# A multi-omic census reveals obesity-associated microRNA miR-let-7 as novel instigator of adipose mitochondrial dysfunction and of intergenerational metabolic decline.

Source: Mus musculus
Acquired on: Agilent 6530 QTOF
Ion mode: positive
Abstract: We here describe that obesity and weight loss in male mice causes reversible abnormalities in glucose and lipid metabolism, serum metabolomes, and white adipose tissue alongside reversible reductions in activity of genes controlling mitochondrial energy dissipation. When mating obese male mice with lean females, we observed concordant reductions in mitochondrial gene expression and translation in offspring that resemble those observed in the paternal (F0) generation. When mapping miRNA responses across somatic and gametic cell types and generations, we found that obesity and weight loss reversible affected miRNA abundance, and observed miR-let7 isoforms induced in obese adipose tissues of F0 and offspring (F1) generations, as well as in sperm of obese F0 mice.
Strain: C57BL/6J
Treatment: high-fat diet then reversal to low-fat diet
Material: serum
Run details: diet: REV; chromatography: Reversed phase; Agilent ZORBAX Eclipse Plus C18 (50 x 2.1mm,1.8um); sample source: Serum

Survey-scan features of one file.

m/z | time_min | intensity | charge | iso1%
309.130 | 4.45 | 1.2e3 | - | -
332.205 | 4.45 | 8.3e2 | - | -
90.008 | 4.45 | 8.1e2 | - | -
781.354 | 4.45 | 7.8e2 | - | -
388.254 | 4.45 | 6.7e2 | - | -
374.226 | 4.45 | 6.6e2 | - | -
497.132 | 4.46 | 2.3e3 | - | -
430.226 | 4.46 | 2.3e3 | 1 | 28
380.191 | 4.46 | 2.0e3 | - | -
435.183 | 4.46 | 1.7e3 | - | -
60.045 | 4.46 | 1.3e3 | - | -
172.958 | 4.46 | 1.3e3 | - | -
302.196 | 4.46 | 9.2e2 | - | -
116.975 | 4.46 | 9.0e2 | - | -
210.170 | 4.46 | 3.6e3 | - | -
59.052 | 4.46 | 1.7e3 | - | -
516.300 | 4.46 | 1.5e3 | - | -
145.048 | 4.46 | 1.3e3 | - | -
277.096 | 4.46 | 1.2e3 | - | -
175.130 | 4.46 | 9.7e2 | - | -
519.115 | 4.46 | 9.6e2 | - | -
116.068 | 4.46 | 7.3e2 | - | -
125.987 | 4.47 | 2.9e3 | - | -
140.068 | 4.47 | 2.8e3 | - | -
114.068 | 4.47 | 2.4e3 | - | -
231.101 | 4.47 | 1.6e3 | - | -
68.994 | 4.47 | 8.7e2 | - | -
298.127 | 4.47 | 3.4e3 | - | -
275.105 | 4.47 | 2.3e3 | - | -
115.075 | 4.47 | 1.5e3 | - | -
405.174 | 4.48 | 3.7e3 | 1 | 23
883.121 | 4.48 | 3.2e3 | 3 | 134
757.529 | 4.48 | 2.8e3 | - | -
757.385 | 4.48 | 2.4e3 | - | -
81.521 | 4.48 | 2.3e3 | - | -
204.121 | 4.48 | 1.2e3 | - | -
136.050 | 4.48 | 1.5e3 | - | -
882.954 | 4.48 | 1.4e3 | - | -
333.151 | 4.48 | 1.2e3 | - | -
410.720 | 4.49 | 3.8e3 | 1 | 20
413.196 | 4.49 | 2.7e3 | 2 | 60
328.197 | 4.49 | 2.1e3 | - | -
757.108 | 4.49 | 2.1e3 | - | -
757.678 | 4.49 | 1.4e3 | - | -
473.257 | 4.49 | 1.2e3 | - | -
223.154 | 4.49 | 1.1e3 | - | -
223.987 | 4.49 | 1.1e3 | - | -
599.338 | 4.50 | 2.6e3 | 1 | 27
180.067 | 4.50 | 2.2e3 | - | -
757.097 | 4.50 | 1.7e3 | - | -
105.034 | 4.50 | 1.0e3 | - | -
359.135 | 4.50 | 9.4e2 | - | -
280.170 | 4.50 | 1.4e3 | - | -
116.977 | 4.50 | 1.2e3 | - | -
1044.430 | 4.50 | 1.1e3 | - | -
531.593 | 4.50 | 8.0e2 | - | -
541.261 | 4.50 | 7.8e2 | - | -
309.135 | 4.50 | 7.3e2 | - | -
235.054 | 4.51 | 1.9e3 | - | -
90.509 | 4.51 | 8.6e2 | - | -
637.515 | 4.51 | 7.3e2 | - | -
460.276 | 4.51 | 3.6e3 | - | -
254.137 | 4.51 | 2.7e3 | - | -
258.109 | 4.51 | 7.2e2 | - | -
465.227 | 4.52 | 1.1e3 | - | -
154.969 | 4.52 | 9.9e2 | - | -
103.955 | 4.52 | 6.9e2 | - | -
358.243 | 4.52 | 2.9e3 | - | -
171.100 | 4.52 | 9.1e2 | - | -
84.960 | 4.52 | 8.1e2 | - | -
100.157 | 4.52 | 7.7e2 | - | -
156.039 | 4.52 | 7.2e2 | - | -
432.731 | 4.53 | 2.2e3 | - | -
435.210 | 4.53 | 2.2e3 | - | -
474.253 | 4.53 | 1.9e3 | - | -
282.107 | 4.53 | 1.1e3 | - | -
136.052 | 4.53 | 9.7e2 | - | -
932.131 | 4.53 | 9.6e2 | - | -
433.238 | 4.53 | 9.6e2 | - | -
178.122 | 4.53 | 9.0e2 | - | -
199.096 | 4.53 | 7.8e2 | - | -
419.315 | 4.53 | 7.7e2 | - | -
106.086 | 4.53 | 2.0e3 | - | -
346.186 | 4.53 | 1.5e3 | - | -
167.011 | 4.53 | 9.6e2 | - | -
908.435 | 4.53 | 7.4e2 | - | -
444.243 | 4.55 | 3.9e3 | 1 | 25
539.266 | 4.55 | 3.7e3 | 1 | 25
584.275 | 4.55 | 3.3e3 | 1 | 46
449.199 | 4.55 | 2.0e3 | - | -
924.009 | 4.55 | 9.0e2 | - | -
412.205 | 4.55 | 7.1e2 | - | -
569.315 | 4.55 | 3.1e3 | 1 | 29
982.744 | 4.55 | 3.0e3 | 1 | 37
982.492 | 4.55 | 1.3e3 | - | -
167.013 | 4.55 | 9.5e2 | - | -
434.189 | 4.55 | 8.1e2 | - | -
988.231 | 4.55 | 7.8e2 | 2 | 93
547.332 | 4.55 | 6.6e2 | - | -
982.988 | 4.56 | 3.2e3 | 2 | 59
216.138 | 4.56 | 2.6e3 | - | -
781.690 | 4.56 | 1.4e3 | - | -
781.520 | 4.56 | 1.3e3 | - | -
990.964 | 4.56 | 1.1e3 | - | -
937.842 | 4.56 | 1.1e3 | - | -
792.976 | 4.56 | 9.0e2 | - | -
988.493 | 4.56 | 8.9e2 | - | -
176.038 | 4.56 | 2.8e3 | - | -
780.892 | 4.56 | 2.8e3 | 2 | 130
982.734 | 4.56 | 2.3e3 | 2 | 114
454.742 | 4.56 | 1.6e3 | - | -
304.083 | 4.56 | 1.4e3 | - | -
990.727 | 4.56 | 1.1e3 | - | -
792.382 | 4.56 | 9.5e2 | - | -
904.831 | 4.57 | 4.1e3 | - | -
224.041 | 4.57 | 2.4e3 | - | -
646.880 | 4.57 | 2.2e3 | - | -
647.161 | 4.57 | 2.1e3 | - | -
758.517 | 4.57 | 9.5e2 | 3 | 71
812.401 | 4.57 | 8.2e2 | - | -
937.642 | 4.57 | 7.9e2 | - | -
151.037 | 4.57 | 7.4e2 | - | -
986.980 | 4.57 | 7.0e2 | - | -
509.249 | 4.57 | 7.0e2 | - | -
377.180 | 4.57 | 7.0e2 | - | -
647.018 | 4.57 | 3.2e3 | - | -
188.128 | 4.57 | 3.1e3 | 1 | 19
755.342 | 4.57 | 2.2e3 | - | -
504.298 | 4.57 | 1.3e3 | - | -
372.219 | 4.57 | 1.1e3 | - | -
909.625 | 4.57 | 9.6e2 | - | -
916.215 | 4.57 | 8.1e2 | - | -
374.224 | 4.58 | 8.2e2 | - | -
647.459 | 4.58 | 7.4e2 | - | -
646.589 | 4.58 | 6.7e2 | - | -
130.009 | 4.58 | 1.5e3 | - | -
830.426 | 4.59 | 3.2e3 | 2 | 69
346.186 | 4.59 | 2.4e3 | - | -
583.289 | 4.59 | 1.6e3 | 1 | 33
179.994 | 4.59 | 1.1e3 | - | -
110.013 | 4.59 | 1.0e3 | - | -
368.169 | 4.59 | 8.7e2 | - | -
90.506 | 4.59 | 7.2e2 | - | -
178.120 | 4.59 | 6.9e2 | - | -
578.338 | 4.59 | 3.8e3 | 1 | 33
841.413 | 4.59 | 1.0e3 | 2 | 96
175.034 | 4.59 | 8.1e2 | - | -
613.341 | 4.60 | 2.2e3 | 1 | 40
284.206 | 4.60 | 1.4e3 | - | -
957.448 | 4.60 | 9.2e2 | - | -
183.103 | 4.60 | 8.5e2 | - | -
518.285 | 4.60 | 7.0e2 | - | -
116.071 | 4.61 | 3.9e3 | - | -
316.989 | 4.61 | 3.0e3 | - | -
301.021 | 4.61 | 2.6e3 | - | -
204.124 | 4.61 | 2.5e3 | - | -
488.269 | 4.61 | 2.1e3 | - | -
569.092 | 4.61 | 1.3e3 | - | -
957.637 | 4.61 | 1.2e3 | - | -
171.527 | 4.61 | 9.6e2 | - | -
165.091 | 4.61 | 3.0e3 | - | -
547.109 | 4.61 | 2.9e3 | 1 | 34
579.048 | 4.61 | 1.7e3 | - | -
77.040 | 4.61 | 1.4e3 | - | -
383.115 | 4.61 | 1.3e3 | - | -
563.077 | 4.61 | 1.3e3 | - | -
183.099 | 4.61 | 1.2e3 | - | -
333.036 | 4.61 | 9.0e2 | - | -
307.036 | 4.62 | 1.4e3 | - | -
714.350 | 4.62 | 1.4e3 | - | -
179.510 | 4.62 | 1.3e3 | - | -
358.009 | 4.62 | 1.2e3 | - | -
664.336 | 4.62 | 8.9e2 | - | -
326.159 | 4.62 | 3.7e3 | - | -
733.895 | 4.62 | 2.1e3 | 2 | 78
265.082 | 4.62 | 1.2e3 | - | -
305.035 | 4.62 | 8.9e2 | - | -
147.076 | 4.62 | 8.3e2 | - | -
297.160 | 4.62 | 6.7e2 | - | -
172.098 | 4.63 | 2.7e3 | - | -
60.045 | 4.63 | 1.2e3 | - | -
269.168 | 4.63 | 1.0e3 | - | -
652.413 | 4.64 | 4.0e3 | 1 | 30
627.320 | 4.64 | 1.2e3 | - | -
145.047 | 4.64 | 7.3e2 | - | -
622.363 | 4.64 | 1.6e3 | - | -
657.364 | 4.64 | 1.6e3 | - | -
295.117 | 4.64 | 1.5e3 | - | -
843.407 | 4.64 | 1.2e3 | - | -
337.704 | 4.64 | 1.1e3 | - | -
475.324 | 4.64 | 1.1e3 | - | -
123.114 | 4.64 | 8.1e2 | - | -
316.211 | 4.64 | 8.0e2 | - | -
101.079 | 4.65 | 1.5e3 | - | -
952.450 | 4.65 | 1.3e3 | - | -
453.343 | 4.65 | 9.5e2 | - | -
110.009 | 4.65 | 9.1e2 | - | -
416.247 | 4.65 | 7.8e2 | - | -
627.974 | 4.66 | 2.3e3 | 3 | 103
102.128 | 4.66 | 1.2e3 | - | -
282.169 | 4.66 | 9.6e2 | - | -
154.968 | 4.66 | 8.5e2 | - | -
449.181 | 4.66 | 2.4e3 | 1 | 29
81.070 | 4.66 | 1.8e3 | - | -
655.297 | 4.66 | 1.4e3 | 1 | 27
532.293 | 4.66 | 1.4e3 | - | -
130.049 | 4.66 | 7.5e2 | - | -
754.347 | 4.66 | 7.0e2 | - | -
326.164 | 4.67 | 2.3e3 | - | -
943.990 | 4.67 | 9.9e2 | - | -
304.211 | 4.67 | 2.7e3 | - | -
114.066 | 4.67 | 2.3e3 | - | -
223.988 | 4.67 | 8.9e2 | - | -
654.322 | 4.67 | 8.4e2 | - | -
76.040 | 4.68 | 3.8e3 | 1 | 8
137.132 | 4.68 | 3.8e3 | - | -
130.157 | 4.68 | 1.0e3 | - | -
696.437 | 4.68 | 2.5e3 | 1 | 27
357.235 | 4.68 | 1.5e3 | - | -
666.392 | 4.68 | 1.3e3 | - | -
207.061 | 4.68 | 1.3e3 | - | -
359.714 | 4.68 | 1.2e3 | - | -
145.045 | 4.68 | 9.4e2 | - | -
172.956 | 4.68 | 8.4e2 | - | -
284.147 | 4.68 | 8.0e2 | - | -
195.994 | 4.68 | 7.3e2 | - | -
251.103 | 4.69 | 3.4e3 | - | -
229.041 | 4.69 | 3.1e3 | 1 | 15
523.778 | 4.69 | 1.4e3 | - | -
169.088 | 4.69 | 2.2e3 | - | -
384.219 | 4.69 | 7.3e2 | - | -
86.096 | 4.69 | 7.0e2 | - | -
352.167 | 4.70 | 2.8e3 | 1 | 35
132.100 | 4.70 | 1.9e3 | - | -
209.081 | 4.70 | 1.3e3 | - | -
179.990 | 4.70 | 8.8e2 | - | -
196.095 | 4.70 | 8.5e2 | - | -
132.102 | 4.71 | 2.0e3 | - | -
128.107 | 4.71 | 1.8e3 | - | -
109.101 | 4.71 | 1.2e3 | - | -
849.380 | 4.71 | 9.6e2 | - | -
827.401 | 4.71 | 9.0e2 | - | -
116.979 | 4.71 | 8.1e2 | - | -
474.289 | 4.71 | 4.1e3 | 2 | 51
266.138 | 4.71 | 3.4e3 | - | -
947.563 | 4.71 | 2.8e3 | 1 | 53
190.032 | 4.71 | 8.3e2 | - | -
267.137 | 4.71 | 7.1e2 | - | -
811.839 | 4.71 | 7.0e2 | - | -
800.847 | 4.72 | 3.2e3 | 2 | 85
740.460 | 4.72 | 1.2e3 | - | -
216.122 | 4.72 | 9.0e2 | - | -
68.994 | 4.72 | 7.6e2 | - | -
812.352 | 4.72 | 6.7e2 | - | -
328.119 | 4.72 | 1.9e3 | - | -
379.249 | 4.72 | 1.6e3 | - | -
417.130 | 4.72 | 1.4e3 | - | -
116.070 | 4.72 | 9.9e2 | - | -
419.314 | 4.72 | 8.2e2 | - | -
745.424 | 4.72 | 6.6e2 | - | -
154.972 | 4.72 | 6.6e2 | - | -
861.378 | 4.73 | 9.7e2 | - | -
158.961 | 4.73 | 9.4e2 | - | -
274.178 | 4.73 | 2.6e3 | - | -
271.149 | 4.73 | 7.2e2 | - | -
790.401 | 4.74 | 1.6e3 | 1 | 46
109.099 | 4.74 | 1.5e3 | - | -
146.980 | 4.74 | 1.0e3 | - | -
157.087 | 4.74 | 2.3e3 | - | -
324.994 | 4.74 | 7.3e2 | - | -
121.137 | 4.75 | 2.7e3 | - | -
144.982 | 4.75 | 2.3e3 | - | -
924.015 | 4.75 | 9.8e2 | - | -
786.382 | 4.75 | 9.7e2 | - | -
130.047 | 4.75 | 8.0e2 | - | -
784.490 | 4.75 | 7.7e2 | - | -
373.105 | 4.75 | 2.6e3 | - | -
127.112 | 4.75 | 1.7e3 | - | -
785.719 | 4.75 | 1.3e3 | 3 | 91
116.976 | 4.75 | 7.6e2 | - | -
145.048 | 4.75 | 7.3e2 | - | -
182.190 | 4.76 | 2.2e3 | - | -
403.734 | 4.76 | 8.2e2 | - | -
110.010 | 4.76 | 7.9e2 | - | -
461.157 | 4.77 | 1.4e3 | - | -
930.489 | 4.77 | 8.9e2 | - | -
103.956 | 4.77 | 6.6e2 | - | -
358.267 | 4.78 | 1.0e3 | - | -
263.071 | 4.78 | 7.7e2 | - | -
349.063 | 4.79 | 3.2e3 | 1 | 25
122.058 | 4.79 | 3.2e3 | - | -
689.081 | 4.79 | 2.2e3 | - | -
377.060 | 4.79 | 1.5e3 | - | -
801.430 | 4.79 | 9.7e2 | - | -
105.045 | 4.79 | 7.7e2 | - | -
165.091 | 4.79 | 3.3e3 | - | -
173.025 | 4.79 | 3.3e3 | - | -
1014.486 | 4.79 | 3.2e3 | 2 | 100
209.118 | 4.79 | 2.3e3 | - | -
957.216 | 4.79 | 2.0e3 | - | -
125.000 | 4.79 | 1.7e3 | - | -
979.198 | 4.79 | 1.4e3 | - | -
1027.099 | 4.79 | 1.4e3 | 1 | 41
402.019 | 4.79 | 1.2e3 | - | -
963.225 | 4.79 | 1.2e3 | - | -
1001.185 | 4.79 | 1.2e3 | 1 | 64
427.140 | 4.79 | 1.1e3 | - | -
1011.142 | 4.79 | 1.1e3 | - | -
98.985 | 4.79 | 9.6e2 | - | -
77.040 | 4.80 | 4.2e3 | - | -
417.130 | 4.80 | 3.8e3 | - | -
1017.152 | 4.80 | 1.7e3 | 1 | 55
943.230 | 4.80 | 1.4e3 | - | -
367.035 | 4.80 | 1.0e3 | - | -
942.243 | 4.80 | 9.7e2 | - | -
972.188 | 4.80 | 9.5e2 | - | -
1025.472 | 4.80 | 8.1e2 | 2 | 150
418.142 | 4.80 | 8.1e2 | - | -
145.050 | 4.80 | 7.0e2 | - | -
601.267 | 4.80 | 6.6e2 | - | -
395.149 | 4.80 | 3.1e3 | - | -
147.080 | 4.80 | 1.4e3 | - | -
676.669 | 4.80 | 1.3e3 | - | -
745.197 | 4.80 | 7.4e2 | - | -
1013.535 | 4.81 | 1.0e3 | - | -
811.051 | 4.81 | 9.8e2 | - | -
810.841 | 4.81 | 8.0e2 | - | -
679.127 | 4.82 | 1.4e3 | - | -
1013.796 | 4.82 | 8.3e2 | - | -
676.207 | 4.82 | 7.6e2 | - | -
407.205 | 4.82 | 7.2e2 | - | -
1013.306 | 4.82 | 6.8e2 | - | -
833.382 | 4.82 | 3.7e3 | 1 | 50
406.207 | 4.82 | 2.4e3 | - | -
946.956 | 4.82 | 2.1e3 | - | -
121.140 | 4.82 | 2.0e3 | - | -
480.963 | 4.82 | 1.5e3 | - | -
737.653 | 4.82 | 8.4e2 | - | -
640.282 | 4.82 | 8.2e2 | - | -
477.218 | 4.82 | 7.0e2 | - | -
220.138 | 4.83 | 4.2e3 | - | -
960.422 | 4.83 | 3.7e3 | 2 | 85
281.175 | 4.83 | 2.1e3 | - | -
635.960 | 4.83 | 1.6e3 | - | -
676.036 | 4.83 | 8.9e2 | - | -
258.147 | 4.83 | 7.2e2 | - | -
203.113 | 4.83 | 7.0e2 | - | -
640.615 | 4.83 | 4.1e3 | 3 | 80
630.970 | 4.83 | 3.3e3 | 3 | 59
897.940 | 4.83 | 3.2e3 | 2 | 121
635.622 | 4.83 | 2.9e3 | - | -
936.940 | 4.83 | 1.7e3 | - | -
966.929 | 4.83 | 1.5e3 | - | -
963.925 | 4.83 | 1.3e3 | 2 | 79
599.300 | 4.83 | 1.3e3 | - | -
908.935 | 4.83 | 1.1e3 | 1 | 58
957.459 | 4.83 | 1.0e3 | 2 | 63
931.722 | 4.83 | 1.0e3 | - | -
641.954 | 4.83 | 9.1e2 | - | -
947.442 | 4.83 | 8.7e2 | - | -
967.427 | 4.83 | 7.7e2 | - | -
137.132 | 4.84 | 1.3e3 | - | -
931.851 | 4.84 | 8.4e2 | - | -
473.228 | 4.84 | 8.0e2 | - | -
702.042 | 4.84 | 7.3e2 | - | -
297.145 | 4.84 | 7.0e2 | - | -
473.479 | 4.84 | 6.9e2 | - | -
337.128 | 4.84 | 2.0e3 | - | -
1006.675 | 4.84 | 7.8e2 | - | -
122.054 | 4.85 | 3.0e3 | - | -
174.112 | 4.85 | 2.8e3 | - | -
461.155 | 4.85 | 2.4e3 | - | -
439.171 | 4.85 | 1.4e3 | - | -
645.305 | 4.85 | 9.6e2 | - | -
655.667 | 4.86 | 1.5e3 | 3 | 138
120.080 | 4.86 | 1.0e3 | - | -
245.139 | 4.87 | 3.0e3 | - | -
818.742 | 4.87 | 2.3e3 | 3 | 94
993.987 | 4.87 | 1.9e3 | - | -
481.243 | 4.87 | 1.8e3 | - | -
102.015 | 4.87 | 7.8e2 | - | -
983.339 | 4.87 | 4.0e3 | - | -
983.763 | 4.87 | 3.4e3 | - | -
1006.632 | 4.87 | 8.5e2 | - | -
986.032 | 4.88 | 1.0e3 | - | -
714.349 | 4.88 | 9.9e2 | - | -
253.120 | 4.88 | 9.5e2 | - | -
116.071 | 4.88 | 3.5e3 | - | -
354.156 | 4.88 | 3.4e3 | - | -
954.891 | 4.88 | 9.2e2 | - | -
184.133 | 4.88 | 8.3e2 | - | -
395.149 | 4.89 | 1.9e3 | - | -
627.346 | 4.89 | 1.2e3 | - | -
915.723 | 4.89 | 1.0e3 | - | -
605.366 | 4.89 | 9.1e2 | - | -
915.440 | 4.89 | 8.4e2 | - | -
1004.057 | 4.89 | 1.2e3 | - | -
174.113 | 4.90 | 3.9e3 | - | -
76.040 | 4.90 | 9.6e2 | - | -
247.108 | 4.93 | 1.4e3 | - | -
